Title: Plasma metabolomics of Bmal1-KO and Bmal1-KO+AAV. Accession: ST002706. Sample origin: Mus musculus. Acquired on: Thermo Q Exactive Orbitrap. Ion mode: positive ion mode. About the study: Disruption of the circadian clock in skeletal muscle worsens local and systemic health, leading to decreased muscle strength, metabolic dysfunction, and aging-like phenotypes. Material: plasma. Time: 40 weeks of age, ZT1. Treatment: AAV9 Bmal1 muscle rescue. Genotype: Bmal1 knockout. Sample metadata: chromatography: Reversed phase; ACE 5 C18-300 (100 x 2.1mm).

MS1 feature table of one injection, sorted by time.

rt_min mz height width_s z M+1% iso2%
4.59 151.096 2.1e5 6 - - -
4.60 196.154 2.1e5 7 - - -
4.62 122.027 1.2e5 6 - - -
4.63 240.035 2.6e5 6 1 9 11
4.64 213.123 1.5e5 9 1 11 -
4.67 84.960 3.1e5 139 - - -
4.74 166.047 2.5e5 6 - - -
4.74 257.146 1.8e5 8 - - -
4.75 113.035 9.8e5 6 - - -
4.75 251.063 8.0e5 6 1 10 2
4.75 144.065 5.7e5 7 1 7 -
4.75 117.055 4.8e5 8 1 7 -
4.75 81.034 1.2e5 6 - - -
4.77 99.044 3.1e5 37 - - -
4.83 84.960 2.7e5 1 - - -
4.85 85.028 3.2e5 7 - - -
4.85 145.049 1.9e5 17 - - -
4.85 407.237 1.2e5 7 - - -
4.85 226.104 7.3e5 17 - - -
4.85 186.956 3.4e5 245 - - -
4.86 128.951 3.9e5 215 - - -
4.87 429.219 3.9e5 10 - - -
4.90 85.028 3.1e5 16 1 6 -
4.90 167.031 1.3e5 18 - - -
4.92 343.183 1.7e5 16 - - -
4.96 139.982 3.2e5 216 - - -
4.99 155.031 3.6e5 6 1 5 -
5.00 115.039 6.9e5 6 1 5 -
5.00 154.086 1.8e5 7 1 9 -
5.06 193.068 1.2e5 7 2 18 -
5.08 84.960 3.2e5 52 - - -
5.17 148.977 5.9e5 217 - - -
5.18 102.970 2.3e5 183 - - -
5.18 105.003 2.2e5 126 - - -
5.18 219.133 2.2e5 13 1 11 -
5.18 125.002 1.9e5 130 - - -
5.18 153.955 1.2e5 46 - - -
5.19 135.945 2.6e5 134 - - -
5.24 141.052 2.1e5 6 - - -
5.25 73.065 2.5e5 52 - - -
5.27 175.047 2.7e5 8 1 9 -
5.27 164.073 1.4e5 6 - - -
5.27 147.047 1.4e5 7 - - -
5.34 129.052 1.2e5 71 - - -
5.58 191.021 2.4e5 12 - - -
5.59 154.050 1.2e5 9 - - -
5.63 141.052 1.9e5 6 - - -
5.67 203.052 6.5e5 1 - - -
5.71 112.051 1.4e5 6 - - -
5.72 161.080 3.1e5 6 - - -
5.72 201.073 4.0e5 6 - - -
5.73 104.107 2.7e5 1 - - -
5.75 104.107 2.2e5 1 - - -
5.77 84.081 5.6e5 164 - - -
5.80 104.107 3.6e5 1 - - -
5.83 122.019 1.3e5 215 - - -
5.84 184.060 5.3e5 4 1 8 -
5.85 148.018 1.7e5 86 - - -
5.88 242.149 1.9e5 4 1 11 -
5.91 203.052 9.6e5 1 1 7 -
5.92 244.165 1.8e5 3 1 12 -
5.92 101.060 9.9e5 6 1 6 -
5.94 248.148 1.0e6 3 1 12 -
5.97 182.985 4.5e5 230 - - -
5.98 156.042 1.0e6 39 1 7 8
5.98 104.107 2.5e5 1 - - -
5.99 224.127 3.5e5 8 1 14 -
6.00 190.107 2.4e5 4 1 8 -
6.01 203.052 7.6e5 1 - - -
6.02 137.046 6.7e5 3 1 5 -
6.02 255.097 2.4e5 3 1 10 -
6.03 203.052 3.5e5 1 - - -
6.04 120.024 4.8e5 132 - - -
6.05 169.133 3.8e5 5 1 9 -
6.05 203.052 2.3e5 1 - - -
6.06 202.180 1.8e5 3 1 12 -
6.08 174.123 8.3e5 3 1 8 -
6.09 150.054 1.5e5 3 - - -
6.09 326.086 7.3e5 3 1 16 3
6.09 199.071 2.5e5 3 1 8 -
6.09 257.112 1.2e5 3 - - -
6.10 203.052 1.1e6 1 - - -
6.10 219.026 1.8e5 3 - - -
6.12 361.171 1.3e5 3 1 15 -
6.16 353.133 1.7e5 3 1 21 -
6.17 278.124 2.5e5 2 1 15 -
6.17 300.105 1.3e5 2 - - -
6.17 248.148 9.8e5 5 1 12 -
6.18 153.040 7.0e5 2 1 6 -
6.18 183.112 3.9e5 3 1 10 -
6.18 223.105 1.6e5 3 - - -
6.19 222.079 1.5e5 3 - - -
6.21 330.059 3.9e5 3 1 12 -
6.21 200.035 1.9e5 3 1 8 -
6.21 99.531 1.0e6 39 - - -
6.21 178.053 8.0e5 3 1 6 4
6.22 157.083 4.4e5 3 1 6 -
6.22 172.096 1.4e5 3 - - -
6.22 152.034 1.4e5 3 - - -
6.22 241.154 7.4e5 4 1 13 -
6.23 115.039 2.6e5 7 1 6 -
6.24 83.536 1.4e5 30 - - -
6.26 104.107 1.9e5 1 - - -
6.27 94.045 2.8e5 9 - - -
6.28 279.100 8.2e5 3 1 12 -
6.28 130.008 4.1e5 107 - - -
6.28 111.039 1.3e5 1 - - -
6.29 83.061 1.0e6 2 - - -
6.29 79.054 2.3e5 1 - - -
6.29 110.020 1.9e5 13 - - -
6.30 257.146 3.6e5 6 - - -
6.30 81.521 2.6e5 4 - - -
6.30 70.013 3.6e5 4 - - -
6.30 105.070 1.4e5 2 - - -
6.31 79.054 4.1e5 2 - - -
6.31 104.062 3.2e5 3 - - -
6.31 331.164 2.5e5 2 - - -
6.31 162.998 2.1e5 93 - - -
6.31 211.053 1.7e5 2 - - -
6.31 194.088 9.2e5 3 - - -
6.31 125.097 4.4e5 4 - - -
6.31 148.076 3.7e5 3 - - -
6.31 397.109 2.2e5 2 - - -
6.31 154.966 1.8e5 1 - - -
6.31 250.038 3.1e5 3 - - -
6.31 584.169 2.3e5 2 - - -
6.31 102.013 1.9e5 1 - - -
6.31 137.069 1.9e5 3 - - -
6.32 91.054 9.1e5 3 1 8 -
6.32 109.074 3.6e5 3 - - -
6.32 118.065 3.0e5 3 - - -
6.32 190.085 2.4e5 3 - - -
6.32 77.039 9.4e5 3 - - -
6.32 155.080 5.1e5 3 - - -
6.32 121.078 5.0e5 3 - - -
6.32 74.024 1.9e5 1 - - -
6.32 78.046 1.5e5 3 - - -
6.32 119.073 2.0e5 2 - - -
6.32 72.081 1.4e5 33 - - -
6.32 143.996 2.3e5 2 - - -
6.33 173.102 1.7e5 3 - - -
6.33 174.148 5.3e5 4 - - -
6.33 253.179 1.3e5 87 - - -
6.34 113.964 3.2e5 108 - - -
6.34 246.132 1.5e5 2 - - -
6.34 156.966 1.4e5 250 - - -
6.34 91.027 1.3e5 1 - - -
6.35 130.966 6.8e5 256 - - -
6.35 271.091 2.9e5 2 1 19 -
6.35 309.047 1.5e5 2 - - -
6.35 79.018 7.9e5 33 - - -
6.35 293.073 5.0e5 2 1 14 -
6.36 83.536 1.5e5 1 - - -
6.36 158.003 6.1e5 151 - - -
6.36 159.065 1.3e5 32 - - -
6.36 156.138 1.6e5 4 1 12 -
6.37 84.081 4.2e5 78 - - -
6.37 325.088 2.1e5 2 1 13 -
6.37 238.070 1.3e5 3 - - -
6.38 188.091 2.2e5 3 - - -
6.38 141.054 1.4e5 3 - - -
6.40 169.097 2.6e5 3 1 7 -
6.41 342.117 4.7e5 2 1 15 -
6.41 359.144 3.2e5 2 1 17 -
6.41 364.099 2.4e5 2 1 18 -
6.41 328.138 7.7e5 4 1 16 3
6.41 310.127 1.3e5 4 1 16 -
6.42 212.091 2.9e5 3 1 10 -
6.45 148.018 1.4e5 77 - - -
6.45 128.107 3.6e5 3 1 10 -
6.45 146.117 1.5e5 6 - - -
6.47 178.089 3.1e5 3 1 8 7
6.47 222.079 3.1e5 3 1 9 -
6.47 113.035 1.5e5 3 - - -
6.48 204.032 1.2e5 3 - - -
6.51 88.024 5.8e5 62 - - -
6.52 153.040 2.3e5 2 - - -
6.54 192.065 1.0e6 3 1 11 -
6.55 157.083 5.5e5 7 1 6 -
6.55 136.075 2.2e5 3 1 9 -
6.56 215.138 9.5e5 6 1 12 -
6.56 123.080 3.7e5 11 1 5 -
6.56 83.536 1.5e5 85 - - -
6.57 160.096 8.2e5 3 1 6 -
6.57 100.076 3.5e5 3 1 7 -
6.57 231.133 2.6e5 3 1 11 -
6.57 182.078 2.1e5 3 - - -
6.58 82.538 9.0e5 260 - - -
6.58 116.071 1.3e5 57 - - -
6.61 153.040 1.0e6 2 1 6 -
6.61 285.082 9.1e5 2 1 11 -
6.61 307.064 2.0e5 2 1 11 -
6.61 256.638 1.3e5 3 - - -
6.61 140.107 5.9e5 7 1 9 -
6.62 313.139 1.3e5 3 1 18 -
6.62 158.081 2.6e5 3 1 7 -
6.63 194.117 8.0e5 14 - - -
6.64 144.102 2.3e5 3 1 6 -
6.64 275.032 1.8e5 4 1 11 -
6.65 185.128 2.2e5 3 1 11 6
